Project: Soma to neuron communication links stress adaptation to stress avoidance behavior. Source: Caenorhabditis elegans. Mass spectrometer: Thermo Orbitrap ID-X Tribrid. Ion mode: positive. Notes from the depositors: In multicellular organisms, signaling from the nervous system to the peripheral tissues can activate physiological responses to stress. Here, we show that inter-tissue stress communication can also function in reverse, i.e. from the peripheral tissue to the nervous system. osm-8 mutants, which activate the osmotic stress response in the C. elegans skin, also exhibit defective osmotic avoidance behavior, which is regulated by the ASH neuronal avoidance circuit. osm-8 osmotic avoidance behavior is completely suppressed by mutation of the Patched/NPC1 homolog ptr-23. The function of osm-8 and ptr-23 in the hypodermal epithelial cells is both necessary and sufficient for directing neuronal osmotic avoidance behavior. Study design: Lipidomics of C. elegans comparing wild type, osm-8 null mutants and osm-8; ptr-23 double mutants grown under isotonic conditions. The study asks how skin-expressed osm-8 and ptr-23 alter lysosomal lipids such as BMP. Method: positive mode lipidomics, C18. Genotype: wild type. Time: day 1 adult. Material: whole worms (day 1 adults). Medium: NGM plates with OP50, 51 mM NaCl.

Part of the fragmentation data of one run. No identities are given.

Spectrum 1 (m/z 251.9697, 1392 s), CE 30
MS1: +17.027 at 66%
50.3059;16,56.4273;17,65.4948;18,74.8513;18,100.2640;17,102.1277;100,171.1017;19

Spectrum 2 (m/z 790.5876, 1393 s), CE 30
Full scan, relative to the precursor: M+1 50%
89.0595;83,133.0857;100,184.0737;69,556.7603;46

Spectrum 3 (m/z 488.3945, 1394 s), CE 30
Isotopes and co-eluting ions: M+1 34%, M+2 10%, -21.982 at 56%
53.4780;95,64.9403;80,73.9922;76,88.1118;100,235.5623;87

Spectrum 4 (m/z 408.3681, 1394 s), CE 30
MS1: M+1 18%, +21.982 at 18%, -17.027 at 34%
66.0897;81,70.9486;84,88.9172;80,195.1232;100

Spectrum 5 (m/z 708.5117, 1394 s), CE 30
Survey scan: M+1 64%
152.9546;24,298.0886;27,311.8137;29,359.1493;33,495.2668;65,551.3286;100,607.3878;71,612.5435;31

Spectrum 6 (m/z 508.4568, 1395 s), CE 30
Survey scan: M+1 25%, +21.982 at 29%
65.0912;38,88.1116;100,118.1222;46,267.9115;38

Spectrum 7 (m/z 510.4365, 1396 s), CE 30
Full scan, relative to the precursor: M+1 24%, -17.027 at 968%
57.0303;85,171.8254;91,202.8895;89,242.1291;100

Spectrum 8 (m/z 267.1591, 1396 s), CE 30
64.3734;94,96.2331;100

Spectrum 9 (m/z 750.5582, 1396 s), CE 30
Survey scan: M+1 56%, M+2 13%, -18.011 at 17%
88.1119;100

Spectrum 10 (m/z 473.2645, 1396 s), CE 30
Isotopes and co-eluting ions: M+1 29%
59.0603;100,131.4428;17

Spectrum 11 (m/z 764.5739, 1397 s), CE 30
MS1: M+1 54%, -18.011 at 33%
102.1276;100

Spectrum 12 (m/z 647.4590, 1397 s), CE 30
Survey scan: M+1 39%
68.9973;11,328.1757;11,361.3542;12,377.2155;12,494.5525;13,647.4600;100

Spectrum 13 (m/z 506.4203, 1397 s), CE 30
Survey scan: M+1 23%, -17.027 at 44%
54.7440;43,88.1122;100,95.4126;48,295.9745;45

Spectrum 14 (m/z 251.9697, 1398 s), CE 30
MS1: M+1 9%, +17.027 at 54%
51.0388;16,54.0034;15,85.1124;12,88.1126;14,101.8519;11,102.0943;12,102.1274;100,104.0310;12,129.1625;14,133.8434;13,135.1785;16,138.9864;15,150.8375;13,166.9722;13,189.1740;14,199.1310;14,203.9750;16,221.2390;14

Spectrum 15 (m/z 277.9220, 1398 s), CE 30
57.1726;57,87.1952;47,107.9667;100,132.4215;46

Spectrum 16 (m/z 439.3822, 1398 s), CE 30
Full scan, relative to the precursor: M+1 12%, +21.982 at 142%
102.1274;91,104.4000;93,148.4422;97,239.1496;100

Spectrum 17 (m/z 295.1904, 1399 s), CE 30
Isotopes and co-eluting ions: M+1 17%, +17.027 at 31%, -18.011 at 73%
52.4507;80,115.8921;81,121.8874;91,252.3155;100

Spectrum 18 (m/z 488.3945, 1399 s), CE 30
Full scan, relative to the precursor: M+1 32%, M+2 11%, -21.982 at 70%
57.7712;98,80.9056;91,169.8873;95,170.7274;100,179.4175;85

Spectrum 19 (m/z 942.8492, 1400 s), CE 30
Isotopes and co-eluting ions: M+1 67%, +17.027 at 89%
127.1345;85,144.1888;100,178.6201;84,231.6081;83,235.5684;94,267.5425;88,283.3600;85

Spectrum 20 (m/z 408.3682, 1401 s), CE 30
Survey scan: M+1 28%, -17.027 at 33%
80.3104;86,113.6124;88,133.0849;89,174.5870;77,286.4232;100,298.6432;91

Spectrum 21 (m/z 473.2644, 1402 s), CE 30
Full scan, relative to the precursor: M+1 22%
59.0603;100,206.8353;16,217.0606;16

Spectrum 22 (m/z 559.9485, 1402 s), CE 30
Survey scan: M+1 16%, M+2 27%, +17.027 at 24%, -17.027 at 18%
65.0536;63,216.1886;61,222.0664;55,525.8964;100,543.9074;100

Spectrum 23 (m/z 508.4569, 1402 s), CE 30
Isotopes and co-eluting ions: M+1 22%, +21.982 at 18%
88.1122;100,118.1225;49,140.8585;36,211.1894;37,221.2250;41,362.7459;33,379.8111;39

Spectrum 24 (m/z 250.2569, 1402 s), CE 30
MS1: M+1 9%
118.1226;33,119.1256;28,132.1381;100,133.1416;96

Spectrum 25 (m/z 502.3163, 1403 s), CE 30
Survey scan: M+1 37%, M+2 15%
53.4244;32,67.3796;32,88.1122;100,116.3606;33,129.6258;33,152.0949;31,165.3935;34,172.1428;32,237.3811;36

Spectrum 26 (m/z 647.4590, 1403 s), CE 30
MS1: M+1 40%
216.1277;13,475.0965;13,560.4624;17,647.4566;100

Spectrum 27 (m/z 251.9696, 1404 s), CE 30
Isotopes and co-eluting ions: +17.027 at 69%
51.3774;18,87.7792;19,95.7918;17,100.4135;16,102.1274;100,103.6044;18

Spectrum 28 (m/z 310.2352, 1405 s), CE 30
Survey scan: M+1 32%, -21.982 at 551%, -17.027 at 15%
184.6648;29,310.2351;100

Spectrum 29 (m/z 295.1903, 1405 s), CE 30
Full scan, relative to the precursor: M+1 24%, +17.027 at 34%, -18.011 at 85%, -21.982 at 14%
56.6343;78,62.5653;91,90.1074;78,146.0349;100,165.7511;86

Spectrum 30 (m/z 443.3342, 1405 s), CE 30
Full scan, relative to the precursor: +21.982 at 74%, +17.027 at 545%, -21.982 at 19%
50.5114;28,56.2487;27,71.6007;25,443.3345;100

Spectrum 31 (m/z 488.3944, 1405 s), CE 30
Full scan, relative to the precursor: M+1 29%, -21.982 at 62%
52.3333;91,202.3771;100

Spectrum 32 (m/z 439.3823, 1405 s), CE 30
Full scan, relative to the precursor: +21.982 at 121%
50.2130;93,96.7748;90,98.0935;96,102.1276;100,159.3884;85,217.3577;95

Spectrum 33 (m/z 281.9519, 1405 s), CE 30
64.2664;77,104.9924;100

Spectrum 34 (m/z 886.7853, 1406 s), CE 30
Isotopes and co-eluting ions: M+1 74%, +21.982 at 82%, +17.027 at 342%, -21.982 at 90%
166.1756;81,212.7535;81,276.8112;100,408.4467;81,649.1639;90,785.8955;97,856.7238;88

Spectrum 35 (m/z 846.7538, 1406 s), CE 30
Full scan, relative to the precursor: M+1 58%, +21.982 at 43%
92.1236;80,116.8433;86,145.0807;91,503.7484;100

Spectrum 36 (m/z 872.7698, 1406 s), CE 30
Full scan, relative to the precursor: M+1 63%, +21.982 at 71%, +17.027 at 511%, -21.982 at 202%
125.5100;100,283.7968;84,353.6426;94,445.7269;85

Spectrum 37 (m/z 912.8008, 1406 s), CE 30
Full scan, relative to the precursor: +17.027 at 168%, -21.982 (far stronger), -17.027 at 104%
193.9760;91,347.3668;100

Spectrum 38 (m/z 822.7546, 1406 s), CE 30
143.7759;98,144.3924;85,165.3898;93,199.5067;82,412.7288;83,528.1935;100,554.9048;88

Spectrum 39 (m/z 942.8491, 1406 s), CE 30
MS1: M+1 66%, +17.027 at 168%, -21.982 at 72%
377.3898;71,518.3251;73,539.0089;85,750.5963;100

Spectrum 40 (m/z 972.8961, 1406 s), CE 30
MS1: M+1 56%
244.8123;76,262.9649;79,274.1896;100,480.8680;69

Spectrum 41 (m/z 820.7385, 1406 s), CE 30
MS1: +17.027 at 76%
121.9943;90,201.7004;100

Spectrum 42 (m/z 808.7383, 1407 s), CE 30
103.5509;76,129.9433;78,143.6451;81,179.5406;100,194.2678;87,237.8107;77

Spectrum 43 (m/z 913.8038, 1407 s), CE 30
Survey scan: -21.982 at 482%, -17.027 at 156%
104.0846;82,137.1236;79,218.7992;70,229.1041;100,319.8394;76,558.8458;85,912.2032;97

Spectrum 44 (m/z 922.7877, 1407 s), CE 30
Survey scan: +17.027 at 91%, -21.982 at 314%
109.1490;92,702.4146;85,752.6371;100

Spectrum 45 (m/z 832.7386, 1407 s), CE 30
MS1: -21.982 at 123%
127.5812;80,393.8765;80,497.4691;100

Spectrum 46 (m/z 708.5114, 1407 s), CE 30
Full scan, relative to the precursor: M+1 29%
150.1350;28,375.0230;32,437.1859;32,495.2678;69,533.3486;30,551.3279;100,607.3851;85,643.3187;34

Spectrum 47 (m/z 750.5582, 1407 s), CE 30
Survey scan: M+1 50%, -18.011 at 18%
88.1120;100

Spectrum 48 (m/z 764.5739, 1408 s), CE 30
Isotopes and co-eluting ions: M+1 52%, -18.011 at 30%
102.1275;100

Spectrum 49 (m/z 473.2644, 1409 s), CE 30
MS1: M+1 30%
59.0603;100,206.0414;18,248.0322;16

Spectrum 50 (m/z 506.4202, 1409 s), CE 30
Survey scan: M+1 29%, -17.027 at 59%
88.1121;100,120.0348;27,126.6556;28,204.3615;33,415.5309;35

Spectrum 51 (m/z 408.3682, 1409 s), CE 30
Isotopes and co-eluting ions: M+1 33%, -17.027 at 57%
53.1379;82,53.3734;83,59.2950;100,160.3059;97
